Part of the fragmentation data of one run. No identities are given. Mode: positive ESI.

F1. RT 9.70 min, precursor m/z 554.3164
111.0851/0.178; 133.0841/0.142; 155.1055/0.165; 200.9556/0.152; 226.9438/0.236; 231.1202/0.133; 242.9209/0.185; 251.1364/0.175; 265.9586/0.159; 294.9388/0.146; 297.1571/0.162; 298.1664/0.324; 315.1290/0.172; 336.2576/0.159; 352.9023/0.133; 358.2675/0.204; 402.8973/0.175; 417.2321/0.175; 417.7381/0.139; 420.9021/0.146; 423.3546/0.149; 427.1704/0.136; 484.2659/0.149; 513.3512/0.146; 521.2750/0.133; 524.3777/0.152; 543.3852/0.230; 543.8810/0.304; 544.3863/0.269; 550.6434/0.146; 551.2332/0.152; 551.3593/1.000; 551.4243/0.162; 551.5942/0.159; 551.8914/0.285; 552.3818/0.547

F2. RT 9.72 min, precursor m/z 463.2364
149.1085/0.741; 158.9575/0.672; 165.1245/0.707; 177.0868/0.707; 187.1086/0.672; 192.1085/0.759; 207.1312/0.759; 227.1087/1.000; 242.2801/0.620; 245.1533/0.914; 247.1605/0.638; 256.9715/0.776; 263.1447/0.931; 319.1435/0.690; 319.1862/0.604; 327.9235/0.655; 377.1053/0.620; 389.2173/0.983; 394.8388/0.638; 398.1429/0.672; 403.3229/0.655; 421.2244/0.845; 421.2612/0.655; 421.3043/0.586; 430.2808/0.724; 443.3503/0.741; 460.4113/0.604

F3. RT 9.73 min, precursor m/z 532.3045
119.0857/0.466; 133.0815/0.457; 157.0763/0.505; 173.0795/0.514; 175.1273/0.448; 191.1055/0.495; 193.0800/0.400; 210.2291/0.552; 224.1941/0.438; 225.1067/0.514; 230.0471/0.390; 232.1235/0.419; 259.1347/0.410; 292.7314/0.609; 349.3113/0.419; 379.2635/0.495; 407.3656/0.419; 415.0880/0.390; 418.9683/0.390; 435.3089/0.438; 453.3347/0.428; 463.2018/0.410; 468.7857/0.390; 477.8324/0.476; 497.3027/0.609; 521.3630/0.638; 521.8615/1.000; 522.3793/0.533; 522.8649/0.410; 529.2766/0.419; 529.8253/0.486; 529.8626/0.410; 530.3292/0.619; 530.3594/0.714; 530.5231/0.933

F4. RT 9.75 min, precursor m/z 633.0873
134.0887/0.239; 155.1398/0.243; 158.9605/0.404; 161.0561/0.193; 226.0629/0.243; 226.9498/0.441; 227.9605/0.193; 244.0822/0.188; 245.0717/0.188; 251.1137/0.197; 254.1782/0.243; 281.2116/0.193; 283.2070/0.188; 284.2594/0.188; 294.9394/0.266; 325.2066/0.188; 337.0234/0.193; 345.8356/0.206; 356.0556/0.206; 362.9237/0.885; 363.9353/0.193; 371.0918/0.317; 397.2809/0.248; 407.2852/0.184; 423.3700/0.220; 429.9703/0.193; 430.9126/1.000; 565.1896/0.197; 569.0940/0.243; 595.8679/0.239; 598.4399/0.234; 599.8425/0.216; 608.3809/0.188; 617.6816/0.188; 629.4702/0.280; 631.4088/0.280

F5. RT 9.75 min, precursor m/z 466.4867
141.1251/0.524; 157.0963/0.488; 158.9647/0.441; 184.1075/0.417; 214.2581/0.536; 226.9503/0.762; 227.9515/0.476; 228.9529/0.679; 242.2815/0.786; 247.0504/0.500; 265.9627/1.000; 266.0763/0.500; 284.2997/0.536; 341.2943/0.476; 357.2430/0.536; 371.3617/0.488; 385.3478/0.417; 407.2812/0.464; 409.2310/0.607; 447.3296/0.429; 449.4066/0.464; 450.3561/0.464; 463.3018/0.988; 463.7797/0.583; 464.2707/0.464; 464.3202/0.881

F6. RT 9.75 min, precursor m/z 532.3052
134.0910/0.360; 142.9985/0.368; 161.0814/0.535; 189.1002/0.474; 193.0468/0.325; 221.1391/0.474; 277.2287/0.483; 341.2973/0.342; 351.1432/0.561; 395.2196/0.316; 396.9320/0.395; 399.2564/0.351; 402.2954/0.456; 404.2331/0.395; 404.7395/0.377; 405.2363/0.325; 405.3762/0.325; 406.2259/0.579; 409.1867/0.395; 425.3578/0.360; 465.8867/0.386; 488.3012/0.491; 489.0885/0.342; 494.2768/0.404; 516.3882/0.325; 521.3615/0.316; 521.8644/0.614; 522.3781/0.474; 529.2354/0.395; 529.3290/0.430; 529.3705/0.456; 529.5467/0.649; 529.8134/0.377; 529.8765/0.597; 530.3782/0.781; 530.5248/1.000

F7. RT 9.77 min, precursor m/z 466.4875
125.1361/0.553; 178.1156/0.459; 214.2563/0.482; 221.2313/0.612; 239.1469/0.517; 242.2852/1.000; 265.9536/0.541; 288.1714/0.459; 303.2727/0.565; 323.2406/0.576; 329.0616/0.718; 329.8524/0.565; 331.1438/0.482; 338.6992/0.671; 344.9157/0.494; 362.9298/0.565; 373.2130/0.600; 377.4144/0.482; 381.1382/0.459; 385.2823/0.482; 387.0887/0.482; 399.2466/0.494; 400.2299/0.459; 401.1619/0.494; 410.2469/0.553; 430.9331/0.553; 434.2727/0.623; 435.7251/0.529; 442.8016/0.482; 463.2836/0.835; 463.3987/0.517; 463.7751/0.812

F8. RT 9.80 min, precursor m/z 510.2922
125.1405/0.073; 144.0764/0.079; 168.1034/0.076; 172.1127/0.092; 177.1158/0.066; 218.1250/0.084; 226.9497/0.067; 254.1437/0.064; 256.2606/0.066; 270.1884/0.064; 306.9042/0.111; 309.8986/0.066; 339.7727/0.073; 358.2635/0.136; 373.2032/0.072; 373.2683/0.094; 373.7088/0.113; 381.3555/0.064; 387.3586/0.070; 397.2142/0.064; 403.7881/0.070; 409.2881/0.079; 423.1701/0.088; 452.2802/0.064; 475.2750/0.073; 489.6572/0.066; 490.5407/0.082; 499.8486/0.078; 501.5320/0.084; 507.3324/0.412; 507.8629/0.151; 508.3370/0.278; 508.5428/1.000; 510.2892/0.073

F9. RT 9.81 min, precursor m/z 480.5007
133.0840/0.393; 151.1464/0.478; 153.0875/0.457; 159.1331/0.447; 161.0968/0.521; 165.0860/0.521; 175.0065/0.521; 177.1158/0.532; 210.1083/0.425; 215.0806/0.415; 254.2801/0.521; 279.1971/0.425; 301.1385/0.404; 311.2802/0.415; 326.2696/0.521; 335.2730/0.511; 343.1146/0.425; 349.3193/0.457; 353.2161/0.457; 364.2498/0.521; 364.3448/0.436; 386.2825/0.404; 396.2354/0.500; 399.3266/0.489; 409.2116/0.457; 416.4600/0.500; 424.1571/0.478; 435.2930/0.478; 437.1942/0.489; 437.2962/0.436; 441.2947/0.787; 442.2990/0.617; 477.2480/0.542; 477.9246/0.585; 478.3140/1.000; 478.3803/0.585

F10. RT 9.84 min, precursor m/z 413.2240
119.0857/0.703; 134.0980/0.757; 159.1228/0.811; 187.1436/0.514; 189.1605/0.676; 241.0765/0.500; 244.1383/0.500; 249.2288/0.554; 255.1785/0.540; 267.2039/0.554; 285.1055/0.595; 301.1450/1.000; 311.1429/0.635; 327.9359/0.487; 333.2722/0.947; 334.2770/0.595; 347.1951/0.487; 353.2868/0.595; 371.2162/0.487; 395.3324/0.487; 410.3246/0.540; 410.4706/0.757; 411.2744/0.608; 411.3211/0.973; 411.3846/0.365; 411.4759/0.933

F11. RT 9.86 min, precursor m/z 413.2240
113.9786/0.253; 138.9685/0.247; 148.1187/0.247; 161.1296/0.296; 172.1126/0.290; 239.1097/0.315; 253.1898/0.241; 271.1539/0.253; 301.1369/0.327; 319.2924/0.253; 331.2557/0.389; 333.2734/0.438; 334.2825/0.235; 337.1883/0.222; 352.3117/0.247; 369.2755/0.222; 371.1616/0.241; 407.7839/0.259; 409.1994/0.216; 410.4715/1.000; 411.1941/0.253; 411.2494/0.278; 411.3358/0.259; 411.3705/0.630; 411.4762/0.395; 413.2181/0.457

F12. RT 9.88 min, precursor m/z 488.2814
65.9610/0.547; 101.0569/0.693; 133.0815/0.600; 165.0499/0.493; 169.1987/0.640; 220.1312/0.667; 226.9462/0.773; 276.1629/0.720; 306.1476/0.547; 315.1882/0.533; 319.1284/0.600; 342.3073/0.600; 351.1953/0.667; 355.2419/0.560; 358.7713/0.533; 410.3101/0.880; 422.2202/0.680; 423.2266/0.507; 438.2194/0.507; 445.2615/0.573; 455.8321/0.653; 459.8339/0.627; 469.1173/0.493; 469.7942/0.467; 477.3409/0.520; 480.3407/0.667; 481.2569/0.613; 485.2107/0.613; 485.2912/0.640; 485.3973/0.667; 485.7794/0.667; 486.2975/0.507; 486.3641/1.000

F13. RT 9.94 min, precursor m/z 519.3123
140.0303/0.329; 143.0816/0.240; 170.1964/0.253; 175.0980/0.288; 176.0656/0.240; 203.1041/0.301; 265.9494/0.267; 270.3136/0.863; 322.2421/0.315; 335.9828/0.281; 359.2987/0.281; 381.3023/0.247; 453.3305/0.473; 453.3711/0.418; 472.3501/0.240; 472.9038/0.253; 473.4015/0.322; 477.3381/0.247; 481.3274/1.000; 482.3482/0.274; 505.3743/0.370; 510.8728/0.247; 516.2745/0.247; 516.3651/0.370; 516.4402/0.260; 516.5278/0.288; 517.2169/0.404; 517.3728/0.644; 517.4326/0.267

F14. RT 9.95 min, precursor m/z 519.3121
122.0985/0.215; 127.1447/0.261; 135.1135/0.297; 138.0246/0.210; 140.0306/0.256; 163.0646/0.215; 177.0545/0.267; 195.0728/0.261; 222.1787/0.267; 244.1131/0.226; 249.0778/0.349; 267.9977/0.200; 320.1670/0.221; 343.2207/0.226; 353.2377/0.313; 371.2580/0.210; 381.0360/0.215; 388.3529/0.246; 388.8628/0.221; 433.0988/0.277; 441.3268/0.482; 443.3467/0.277; 476.3632/0.221; 481.3245/1.000; 482.3250/0.241; 485.2788/0.472; 485.7892/0.210; 488.3317/0.313; 488.8286/0.226; 493.1712/0.261; 498.3011/0.297; 503.3043/0.241; 516.2542/0.267; 516.3738/0.698; 517.3026/0.236; 517.3616/0.964

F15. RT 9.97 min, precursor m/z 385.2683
81.9858/0.272; 119.0889/0.361; 120.9888/0.252; 135.1138/0.265; 137.1334/0.299; 146.1205/0.272; 163.1411/0.401; 172.0526/0.279; 183.1156/0.293; 184.8915/0.272; 187.0322/0.306; 201.1613/0.320; 216.9198/0.286; 219.1732/0.259; 225.1577/0.272; 249.9174/0.286; 255.1151/0.320; 267.2073/0.347; 287.1486/0.299; 299.2664/0.367; 310.2068/0.340; 327.1979/0.272; 329.2742/0.299; 331.2592/0.265; 347.2991/0.265; 348.3307/0.299; 355.2944/0.286; 356.2251/0.313; 365.3111/1.000; 366.3246/0.435; 367.3256/0.456; 382.4401/0.286; 383.1826/0.367; 383.2785/0.299; 383.3242/0.361; 383.7291/0.313

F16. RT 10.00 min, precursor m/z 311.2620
95.0875/0.505; 109.0955/0.436; 115.0709/0.495; 123.1145/0.515; 125.1005/0.564; 125.1294/0.515; 135.1208/0.465; 140.1344/0.386; 149.0307/0.683; 149.1385/0.574; 153.1279/1.000; 163.1514/0.732; 165.1601/0.396; 167.1375/0.396; 173.0877/0.455; 177.1635/0.356; 179.1739/0.436; 181.1555/0.485; 197.0066/0.366; 202.7674/0.425; 203.0905/0.376; 223.2036/0.416; 234.2309/0.465; 241.2065/0.386; 251.2403/0.465; 257.1181/0.515; 260.1643/0.594; 270.2800/0.455; 275.2700/0.544; 291.2666/0.386; 293.2871/0.445; 307.9962/0.366; 309.1339/0.891; 309.1700/0.693; 309.2727/0.475; 309.3119/0.436

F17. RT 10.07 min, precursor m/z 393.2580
123.1187/0.290; 127.0035/0.284; 133.1068/0.271; 142.0793/0.226; 145.0976/0.329; 149.0236/0.510; 150.0402/0.348; 158.0980/0.271; 158.9673/0.297; 159.1232/0.323; 167.0318/0.252; 173.1372/0.290; 215.1737/0.226; 238.9157/0.271; 247.0568/0.258; 247.1100/0.226; 254.2830/0.245; 255.1848/0.406; 255.9259/0.265; 268.1153/0.252; 284.8133/0.277; 331.1105/0.284; 333.2755/0.245; 352.1246/0.252; 377.3287/0.297; 386.8845/0.394; 391.1766/0.594; 391.2377/0.290; 391.2804/1.000; 391.3315/0.652

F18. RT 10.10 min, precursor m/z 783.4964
301.1393/0.070; 393.2969/1.000; 394.2995/0.251; 395.3041/0.032; 413.2653/0.521; 414.2674/0.143; 415.2729/0.036

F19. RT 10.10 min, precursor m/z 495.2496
90.9732/0.139; 108.0919/0.187; 155.0755/0.142; 158.9673/0.161; 161.0941/0.172; 172.8572/0.184; 210.0908/0.150; 226.9497/1.000; 240.9560/0.172; 251.0855/0.187; 268.9598/0.146; 270.9735/0.154; 294.9280/0.139; 294.9588/0.150; 319.7154/0.180; 362.2283/0.142; 362.9263/0.191; 393.3056/0.154; 414.2688/0.472; 415.2747/0.382; 416.2803/0.191; 417.3289/0.146; 430.9079/0.135; 455.1743/0.191; 455.3186/0.247; 456.3636/0.184; 469.3031/0.131; 471.4564/0.150; 473.8571/0.139; 475.3220/0.120; 475.3699/0.135; 492.3752/0.187; 492.5512/0.386; 493.2379/0.142; 493.3045/0.142; 493.3415/0.423

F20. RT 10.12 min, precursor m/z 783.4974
301.1393/0.065; 393.2977/1.000; 394.3002/0.218; 395.3044/0.043; 413.2646/0.429; 414.2681/0.132

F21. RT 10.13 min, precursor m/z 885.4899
413.2658/0.360; 414.2688/0.085; 495.2997/1.000; 496.3026/0.409; 497.3072/0.069

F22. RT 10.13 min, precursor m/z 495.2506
102.1240/0.269; 108.0770/0.358; 141.1300/0.507; 158.9624/0.388; 188.0949/0.313; 189.0239/0.425; 212.9528/0.373; 226.9523/0.843; 253.0632/0.269; 272.9424/0.328; 336.7938/0.291; 350.3538/0.298; 362.9452/0.358; 363.2251/0.373; 386.0829/0.298; 393.2546/0.276; 393.2980/0.328; 401.0807/0.336; 413.2663/0.791; 414.2654/1.000; 415.2769/0.373; 429.2430/0.291; 430.9089/0.328; 432.3009/0.261; 453.7791/0.336; 454.7757/0.306; 455.1237/0.291; 455.3062/0.306; 477.3635/0.283; 478.3595/0.261; 481.2839/0.336; 492.3829/0.239; 493.2364/0.216; 493.3385/0.239; 493.5170/0.343

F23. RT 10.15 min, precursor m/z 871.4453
158.9674/0.036; 194.9370/0.035; 301.1396/0.113; 322.2466/0.042; 362.9218/0.040; 413.2662/1.000; 414.2677/0.147; 415.2711/0.060; 447.3320/0.060; 452.3730/0.045; 477.3252/0.043; 478.3507/0.047; 479.3138/0.031; 480.5499/0.250; 481.2569/0.042; 481.5525/0.122; 482.2560/0.050; 482.5477/0.061; 483.2989/0.060; 483.5401/0.047; 484.3661/0.034; 485.3183/0.042; 485.3793/0.031; 568.8859/0.033; 592.5948/0.033; 593.2702/0.135; 594.2802/0.048; 603.4352/0.039; 650.8719/0.037; 749.4889/0.033; 803.5311/0.035; 804.5496/0.046; 867.6186/0.031

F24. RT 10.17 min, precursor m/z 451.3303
413.2654/1.000; 414.2668/0.084

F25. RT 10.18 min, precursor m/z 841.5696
153.1636/0.103; 158.9676/0.108; 226.9491/0.447; 227.9490/0.085; 274.9509/0.077; 301.1368/0.155; 313.2697/0.106; 323.1647/0.083; 350.2490/0.081; 362.9213/0.135; 365.1991/0.097; 379.9108/0.101; 413.2647/1.000; 414.2668/0.453; 415.2881/0.186; 425.3825/0.081; 430.9179/0.141; 435.3255/0.085; 447.3380/0.079; 449.3560/0.141; 451.3736/0.621; 452.3794/0.199; 453.3194/0.104; 455.2827/0.131; 456.2790/0.139; 502.3915/0.095; 508.5436/0.108; 542.4118/0.093; 566.8718/0.155; 637.3836/0.087; 702.8543/0.149; 771.4761/0.161; 772.4772/0.275; 775.4461/0.091; 807.5467/0.079; 839.4980/0.101

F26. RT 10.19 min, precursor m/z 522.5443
130.1599/0.303; 157.8430/0.289; 160.9781/0.359; 184.8942/0.317; 200.8736/0.387; 207.0738/0.296; 211.9291/0.296; 231.1412/0.282; 270.3175/0.542; 271.3309/0.359; 351.1811/0.310; 355.3245/0.324; 372.1756/0.359; 386.2668/0.366; 387.3272/0.303; 388.8477/0.634; 392.9154/0.296; 405.8216/0.331; 447.3513/0.394; 451.3760/0.577; 452.3806/0.437; 453.3298/1.000; 455.3484/0.387; 456.8310/0.317; 464.4970/0.331; 477.8201/0.324; 478.3378/0.352; 489.3533/0.359; 491.7903/0.282; 516.2670/0.613; 519.0919/0.310; 519.3661/0.380; 520.3278/0.444; 520.3694/0.317; 520.6161/0.289

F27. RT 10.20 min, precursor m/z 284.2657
191.9512/0.625; 216.9169/0.946; 219.9870/0.661; 266.2780/1.000; 268.2361/0.803; 281.3522/0.696

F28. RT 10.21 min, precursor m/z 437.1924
107.0828/0.417; 135.0005/0.458; 149.0217/1.000; 150.0257/0.317; 161.1296/0.467; 167.0285/0.333; 231.1321/0.333; 232.9900/0.467; 273.2253/0.450; 279.1505/0.292; 287.1116/0.350; 293.2870/0.350; 320.8533/0.408; 346.3654/0.367; 353.1151/0.325; 371.1668/0.300; 372.2063/0.300; 377.2634/0.392; 395.3051/0.383; 397.3214/0.375; 434.2834/0.350; 435.2159/0.308; 435.2507/0.283; 435.2892/0.250

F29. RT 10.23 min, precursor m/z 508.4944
144.0929/0.263; 163.0014/0.292; 170.1423/0.277; 226.1081/0.292; 226.2248/0.314; 226.9526/0.277; 227.0695/0.292; 256.2639/0.314; 257.2628/0.292; 259.0710/0.358; 269.1003/0.343; 285.3040/0.358; 295.1777/0.285; 325.1604/0.307; 327.0683/0.270; 330.1557/0.321; 371.1514/0.263; 374.8865/0.394; 390.8554/0.270; 418.3663/0.263; 422.2250/0.277; 424.1692/0.263; 437.2312/1.000; 439.1411/0.270; 452.2546/0.292; 460.2187/0.299; 462.2184/0.270; 464.2697/0.285; 466.1880/0.292; 471.1014/0.518; 475.2661/0.263; 491.3796/0.584; 492.5506/0.453; 493.5435/0.336; 505.3367/0.314; 506.3280/0.599

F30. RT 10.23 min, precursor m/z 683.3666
125.0982/0.553; 134.9982/0.388; 158.9649/0.495; 185.1269/0.466; 189.1415/0.447; 191.0673/0.408; 200.1418/0.485; 207.1339/0.427; 208.8900/0.466; 226.9502/1.000; 245.0969/0.437; 250.1691/0.476; 266.9927/0.427; 288.2420/0.417; 341.1860/0.379; 344.9856/0.505; 351.2481/0.408; 352.1959/0.427; 353.2309/0.485; 357.1607/0.379; 371.2280/0.543; 375.2873/0.388; 379.9229/0.456; 403.1085/0.408; 444.8634/0.495; 471.4610/0.447; 509.5574/0.466; 525.3024/0.447; 547.3960/0.388; 565.2330/0.447; 605.3478/0.398; 628.5323/0.602; 640.4522/0.408; 652.3854/0.388; 679.4370/0.505; 681.4586/0.417

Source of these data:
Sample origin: Cyanobacteria
Mass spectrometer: maXis
Preparation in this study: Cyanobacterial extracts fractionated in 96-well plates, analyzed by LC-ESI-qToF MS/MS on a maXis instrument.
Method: LC-ESI-qToF MS/MS, maXis
Project: Cyanobacteria
